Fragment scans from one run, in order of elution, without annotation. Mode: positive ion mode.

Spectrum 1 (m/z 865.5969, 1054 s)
<pre>
680.530:100%;
783.504:19%;
847.515:17%;
679.629:15%;
848.245:8%;
788.626:7%;
805.687:6%;
806.622:6%;
678.730:4%;
780.588:4%;
578.483:4%
</pre>

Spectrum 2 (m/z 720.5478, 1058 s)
<pre>
184.075:100%;
185.078:26%;
186.079:11%;
720.550:4%
</pre>

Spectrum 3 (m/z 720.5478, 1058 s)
<pre>
184.018:100%;
184.993:26%;
186.015:11%
</pre>

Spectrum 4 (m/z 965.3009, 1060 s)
<pre>
907.530:100%;
905.653:26%;
947.409:13%;
741.292:12%;
677.631:11%;
829.720:11%;
803.702:10%;
684.391:8%;
899.773:7%;
946.588:7%;
866.558:7%;
683.402:6%;
948.709:6%;
798.788:6%;
351.241:6%;
877.544:5%;
747.468:5%;
607.159:5%
</pre>

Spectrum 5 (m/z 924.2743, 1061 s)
<pre>
664.554:100%;
283.014:79%;
828.713:24%;
663.580:22%;
804.542:20%;
642.592:20%;
864.662:18%;
842.418:18%;
888.906:16%;
284.044:14%;
878.593:14%;
837.633:14%;
865.721:11%;
862.105:10%;
235.038:8%;
762.789:7%;
808.667:7%;
267.122:7%
</pre>

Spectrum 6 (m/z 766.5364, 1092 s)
<pre>
707.498:100%;
625.603:66%;
583.553:21%;
624.733:12%;
623.587:6%;
749.513:6%
</pre>

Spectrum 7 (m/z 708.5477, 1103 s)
<pre>
184.074:100%;
185.078:27%;
186.079:12%
</pre>

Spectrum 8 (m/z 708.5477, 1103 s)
<pre>
184.036:100%;
185.020:32%;
186.051:12%
</pre>

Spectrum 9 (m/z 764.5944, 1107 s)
<pre>
184.075:100%;
104.108:19%;
623.507:17%;
339.291:11%;
95.086:4%
</pre>

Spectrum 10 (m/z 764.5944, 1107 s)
<pre>
623.466:100%;
706.506:30%;
746.622:13%;
184.085:5%;
579.634:5%
</pre>

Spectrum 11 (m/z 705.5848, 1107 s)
<pre>
184.074:100%;
185.078:28%;
186.079:10%
</pre>

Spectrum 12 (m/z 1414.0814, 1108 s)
<pre>
707.512:100%;
706.480:63%;
708.492:54%;
721.525:13%;
722.489:10%;
720.496:8%;
890.533:6%;
891.516:6%;
1355.062:5%
</pre>

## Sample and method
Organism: Homo sapiens
Mass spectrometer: LTQ Orbitrap Velos
Run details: strain: HEK293T; treatment: viral protein NSP9 plasmid; time: 48 h; material: cells
Project: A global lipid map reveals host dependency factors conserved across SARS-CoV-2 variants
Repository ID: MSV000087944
